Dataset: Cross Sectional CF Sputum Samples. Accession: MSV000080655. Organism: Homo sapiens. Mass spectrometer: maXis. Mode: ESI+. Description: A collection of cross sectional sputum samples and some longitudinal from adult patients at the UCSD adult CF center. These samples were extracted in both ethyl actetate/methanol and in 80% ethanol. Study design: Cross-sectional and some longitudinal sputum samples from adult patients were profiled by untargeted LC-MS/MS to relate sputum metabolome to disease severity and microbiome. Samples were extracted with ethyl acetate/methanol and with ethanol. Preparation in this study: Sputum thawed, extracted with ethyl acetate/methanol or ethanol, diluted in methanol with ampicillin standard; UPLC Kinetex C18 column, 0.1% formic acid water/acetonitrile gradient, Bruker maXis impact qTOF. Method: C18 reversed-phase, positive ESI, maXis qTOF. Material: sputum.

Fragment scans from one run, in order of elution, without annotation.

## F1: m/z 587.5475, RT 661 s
115.0667 ... 82 / 132.0881 ... 61 / 132.9739 ... 55 / 134.9900 ... 58 / 146.9893 ... 59 /
216.9155 ... 147 / 236.9801 ... 57 / 268.8455 ... 72 / 273.9973 ... 56 / 275.0217 ... 57 /
307.2993 ... 64 / 315.9567 ... 61 / 584.2972 ... 71 / 587.5481 ... 1000

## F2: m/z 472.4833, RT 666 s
124.0722 ... 137 / 175.1270 ... 159 / 190.0358 ... 134 / 200.9702 ... 144 / 205.0547 ... 154 /
210.0497 ... 146 / 227.1353 ... 144 / 268.9923 ... 146 / 301.1035 ... 178 / 340.0097 ... 156 /
366.3817 ... 144 / 417.1689 ... 146 / 456.5229 ... 146 / 472.4843 ... 1000

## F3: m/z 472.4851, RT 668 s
82.9276 ... 132 / 101.0388 ... 141 / 133.0862 ... 130 / 151.9962 ... 127 / 162.9872 ... 229 /
172.0362 ... 118 / 178.8908 ... 134 / 218.9176 ... 167 / 226.1087 ... 162 / 277.0893 ... 160 /
382.4285 ... 148 / 470.4184 ... 137 / 470.5046 ... 137 / 472.4826 ... 1000

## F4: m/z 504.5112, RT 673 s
133.0724 ... 123 / 158.9541 ... 123 / 176.0547 ... 121 / 185.8899 ... 117 / 204.8980 ... 141 /
213.0073 ... 119 / 216.9101 ... 123 / 241.9915 ... 139 / 256.2531 ... 162 / 284.2931 ... 114 /
357.2194 ... 115 / 446.8055 ... 131 / 502.4195 ... 121 / 504.5064 ... 1000

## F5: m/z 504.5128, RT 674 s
87.9575 ... 117 / 132.9807 ... 96 / 162.9848 ... 111 / 166.1062 ... 112 / 176.0518 ... 171 /
184.8759 ... 103 / 198.8505 ... 94 / 200.8506 ... 112 / 208.9703 ... 98 / 254.2408 ... 103 /
264.9965 ... 107 / 280.2651 ... 93 / 293.1362 ... 94 / 504.5078 ... 1000

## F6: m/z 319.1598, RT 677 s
147.0489 ... 153 / 199.0804 ... 145 / 213.1032 ... 508 / 215.0839 ... 166 / 236.1267 ... 150 /
244.1392 ... 142 / 245.1156 ... 197 / 261.0995 ... 176 / 262.1100 ... 229 / 263.1098 ... 158 /
278.1226 ... 155 / 287.1054 ... 137 / 317.2934 ... 145 / 319.1558 ... 1000

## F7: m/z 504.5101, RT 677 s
151.9911 ... 175 / 184.1726 ... 143 / 190.0080 ... 141 / 216.9070 ... 141 / 217.0652 ... 189 /
226.1234 ... 136 / 255.0496 ... 152 / 260.9376 ... 152 / 269.2397 ... 138 / 269.2886 ... 143 /
281.9648 ... 184 / 328.0128 ... 152 / 457.2615 ... 277 / 504.5077 ... 1000

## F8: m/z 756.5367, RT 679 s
149.0353 ... 122 / 216.9119 ... 122 / 233.1673 ... 111 / 259.0887 ... 107 / 285.0081 ... 119 /
320.1429 ... 211 / 321.1438 ... 112 / 324.8959 ... 121 / 355.0603 ... 156 / 359.0447 ... 121 /
381.1860 ... 124 / 441.3186 ... 114 / 697.5375 ... 196 / 756.5332 ... 1000

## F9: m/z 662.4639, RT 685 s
117.0737 ... 504 / 124.0753 ... 527 / 204.1221 ... 779 / 225.0642 ... 1000 / 230.9745 ... 550 /
268.8423 ... 588 / 298.9548 ... 511 / 335.0209 ... 504 / 479.5341 ... 504 / 494.5686 ... 626 /
601.4380 ... 939 / 659.5056 ... 695 / 660.5080 ... 595 / 662.4730 ... 695

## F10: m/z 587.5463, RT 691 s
80.9299 ... 89 / 90.9588 ... 72 / 146.9975 ... 72 / 162.9939 ... 78 / 167.0994 ... 70 /
168.9884 ... 71 / 190.0039 ... 72 / 199.1030 ... 109 / 216.9127 ... 74 / 242.8335 ... 79 /
254.0824 ... 97 / 310.3000 ... 71 / 525.2877 ... 90 / 587.5460 ... 1000

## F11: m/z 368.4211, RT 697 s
147.1069 ... 122 / 162.1204 ... 173 / 172.0752 ... 143 / 176.0621 ... 141 / 185.9306 ... 132 /
188.1083 ... 130 / 198.0580 ... 115 / 233.0910 ... 124 / 235.9528 ... 132 / 262.8520 ... 162 /
285.1418 ... 171 / 285.1922 ... 115 / 324.3173 ... 216 / 368.4200 ... 1000

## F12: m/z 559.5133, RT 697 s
133.0770 ... 156 / 151.1003 ... 141 / 158.9544 ... 149 / 163.0406 ... 132 / 175.0295 ... 141 /
178.0620 ... 130 / 188.0647 ... 139 / 238.1412 ... 149 / 268.9594 ... 153 / 333.3306 ... 130 /
351.9226 ... 226 / 385.6813 ... 160 / 503.2977 ... 130 / 559.5147 ... 1000

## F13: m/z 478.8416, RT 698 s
85.0799 ... 428 / 175.1007 ... 306 / 176.0507 ... 547 / 226.2418 ... 302 / 254.2740 ... 931 /
258.2676 ... 1000 / 268.2934 ... 428 / 282.3077 ... 796 / 286.3023 ... 420 / 337.0944 ... 392 /
464.5140 ... 812 / 464.5559 ... 310 / 476.4825 ... 359 / 477.2122 ... 355

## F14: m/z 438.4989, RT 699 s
80.9282 ... 214 / 103.9919 ... 205 / 114.0835 ... 223 / 133.9409 ... 172 / 147.0367 ... 190 /
149.0595 ... 181 / 176.0596 ... 196 / 246.0475 ... 169 / 252.9115 ... 175 / 287.1026 ... 205 /
327.2578 ... 166 / 380.1618 ... 172 / 421.7411 ... 223 / 438.5044 ... 1000

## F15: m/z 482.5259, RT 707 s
226.2453 ... 84 / 230.2312 ... 36 / 254.2746 ... 192 / 256.2797 ... 38 / 258.2690 ... 54 /
268.3045 ... 38 / 282.3094 ... 126 / 286.3126 ... 89 / 464.5183 ... 81 / 465.5141 ... 66 /
466.5233 ... 40 / 480.5110 ... 39 / 480.5541 ... 44 / 482.5257 ... 1000

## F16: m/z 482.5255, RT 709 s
85.0833 ... 52 / 98.0531 ... 48 / 99.0242 ... 55 / 226.2435 ... 66 / 230.2358 ... 72 /
240.2558 ... 62 / 254.2723 ... 249 / 255.2784 ... 72 / 257.2607 ... 55 / 282.3086 ... 66 /
286.2997 ... 75 / 464.5176 ... 157 / 465.5166 ... 51 / 482.5258 ... 1000

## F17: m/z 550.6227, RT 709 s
149.0469 ... 114 / 177.1027 ... 107 / 211.0126 ... 124 / 226.0873 ... 109 / 227.1257 ... 118 /
229.2399 ... 113 / 256.2572 ... 127 / 296.2858 ... 113 / 307.1314 ... 107 / 311.0598 ... 116 /
464.5116 ... 177 / 520.6588 ... 114 / 548.5864 ... 127 / 550.6225 ... 1000

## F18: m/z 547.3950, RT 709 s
61.9233 ... 237 / 125.0815 ... 229 / 155.0925 ... 229 / 159.0717 ... 257 / 165.0009 ... 314 /
193.0022 ... 669 / 194.0095 ... 273 / 284.2902 ... 278 / 296.2823 ... 282 / 305.1296 ... 1000 /
306.1352 ... 808 / 322.3271 ... 237 / 387.0249 ... 241 / 544.5377 ... 265

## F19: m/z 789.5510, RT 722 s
124.0679 ... 171 / 148.0661 ... 166 / 181.0621 ... 169 / 184.9700 ... 161 / 251.0846 ... 171 /
309.2300 ... 184 / 334.8394 ... 177 / 359.2031 ... 171 / 363.7310 ... 174 / 573.7221 ... 169 /
617.4009 ... 289 / 694.5170 ... 166 / 787.6068 ... 194 / 789.5491 ... 1000

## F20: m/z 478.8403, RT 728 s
81.0478 ... 264 / 162.9642 ... 278 / 182.1384 ... 357 / 216.0819 ... 308 / 226.2411 ... 564 /
226.9460 ... 511 / 230.2359 ... 295 / 254.2750 ... 806 / 254.3132 ... 295 / 256.2540 ... 269 /
258.2716 ... 493 / 282.3089 ... 339 / 399.4500 ... 326 / 464.5204 ... 1000

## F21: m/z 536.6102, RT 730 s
256.2560 ... 37 / 270.3078 ... 47 / 281.2877 ... 31 / 282.2737 ... 72 / 283.2836 ... 30 /
284.2824 ... 41 / 284.3236 ... 29 / 299.3003 ... 28 / 307.1360 ... 29 / 326.1765 ... 27 /
339.8927 ... 25 / 443.7274 ... 25 / 534.5627 ... 39 / 536.6113 ... 1000

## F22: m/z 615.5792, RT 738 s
133.0658 ... 80 / 167.0430 ... 85 / 168.0433 ... 77 / 205.0948 ... 75 / 218.9120 ... 127 /
240.0839 ... 101 / 287.0013 ... 91 / 301.0540 ... 90 / 345.9929 ... 78 / 357.0585 ... 105 /
358.0656 ... 132 / 371.2114 ... 80 / 485.2805 ... 86 / 615.5776 ... 1000

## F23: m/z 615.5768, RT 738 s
112.1086 ... 166 / 132.9725 ... 258 / 158.9510 ... 148 / 216.9135 ... 190 / 226.9407 ... 203 /
241.0832 ... 266 / 288.9479 ... 162 / 299.0561 ... 221 / 357.0605 ... 153 / 403.9888 ... 153 /
419.9868 ... 157 / 430.3864 ... 151 / 559.4970 ... 186 / 615.5763 ... 1000

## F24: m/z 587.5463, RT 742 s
87.9630 ... 167 / 90.9563 ... 220 / 158.9509 ... 129 / 173.0675 ... 127 / 216.9139 ... 195 /
221.1052 ... 121 / 233.0119 ... 127 / 243.9622 ... 148 / 317.1942 ... 121 / 334.0276 ... 136 /
387.2011 ... 136 / 454.2863 ... 131 / 530.5536 ... 121 / 587.5458 ... 1000

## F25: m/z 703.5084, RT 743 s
93.0719 ... 137 / 165.0878 ... 121 / 166.0933 ... 119 / 183.0542 ... 145 / 200.1083 ... 137 /
215.0255 ... 126 / 216.9105 ... 202 / 254.0729 ... 115 / 319.0415 ... 124 / 467.7182 ... 115 /
579.3813 ... 117 / 649.2539 ... 115 / 701.5645 ... 171 / 703.5082 ... 1000

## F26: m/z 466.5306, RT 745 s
85.0945 ... 97 / 89.0386 ... 62 / 147.0008 ... 59 / 162.9899 ... 55 / 192.0800 ... 56 /
200.1957 ... 59 / 205.1086 ... 53 / 214.2571 ... 56 / 215.2473 ... 60 / 216.9160 ... 76 /
228.9514 ... 59 / 242.2778 ... 73 / 296.3223 ... 77 / 466.5303 ... 1000

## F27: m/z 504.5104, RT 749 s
61.0005 ... 189 / 87.9612 ... 298 / 132.9807 ... 167 / 134.0098 ... 178 / 162.9813 ... 192 /
197.0297 ... 178 / 216.9058 ... 189 / 239.1394 ... 176 / 256.2543 ... 546 / 298.9888 ... 203 /
370.9771 ... 198 / 388.2232 ... 184 / 438.2328 ... 206 / 504.5087 ... 1000

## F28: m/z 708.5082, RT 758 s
218.9057 ... 181 / 247.9749 ... 150 / 290.1959 ... 164 / 401.9176 ... 154 / 495.2608 ... 555 /
496.2657 ... 212 / 551.3249 ... 1000 / 552.3280 ... 447 / 607.3861 ... 833 / 608.3895 ... 343 /
639.4719 ... 164 / 663.4535 ... 782 / 664.4538 ... 586 / 687.4555 ... 187

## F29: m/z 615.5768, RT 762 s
118.8357 ... 73 / 133.0748 ... 87 / 134.9899 ... 170 / 169.0299 ... 80 / 216.9095 ... 208 /
218.0273 ... 79 / 223.9408 ... 100 / 226.9394 ... 140 / 233.9115 ... 122 / 255.0627 ... 83 /
308.7718 ... 88 / 335.9712 ... 73 / 496.2809 ... 79 / 615.5793 ... 1000

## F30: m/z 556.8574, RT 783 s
88.0302 ... 508 / 98.0375 ... 477 / 133.0678 ... 523 / 140.9726 ... 539 / 146.9960 ... 531 /
158.9514 ... 508 / 162.9815 ... 500 / 167.0273 ... 500 / 216.9181 ... 1000 / 226.9427 ... 758 /
254.2748 ... 719 / 286.3011 ... 625 / 464.5082 ... 773 / 465.5219 ... 734

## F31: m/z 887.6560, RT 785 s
133.9800 ... 184 / 163.8515 ... 153 / 184.0596 ... 146 / 226.9473 ... 237 / 279.0802 ... 148 /
325.0914 ... 482 / 326.0912 ... 195 / 343.8658 ... 153 / 382.1517 ... 175 / 438.2249 ... 144 /
605.8076 ... 157 / 615.9584 ... 142 / 672.8056 ... 157 / 887.6565 ... 1000

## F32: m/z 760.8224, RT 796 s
94.0586 ... 197 / 167.1687 ... 141 / 184.0162 ... 158 / 184.0627 ... 1000 / 185.0668 ... 129 /
226.9406 ... 187 / 264.2817 ... 135 / 282.2721 ... 137 / 337.2802 ... 141 / 339.2858 ... 156 /
342.3299 ... 127 / 352.8908 ... 164 / 617.5821 ... 193 / 679.7010 ... 125
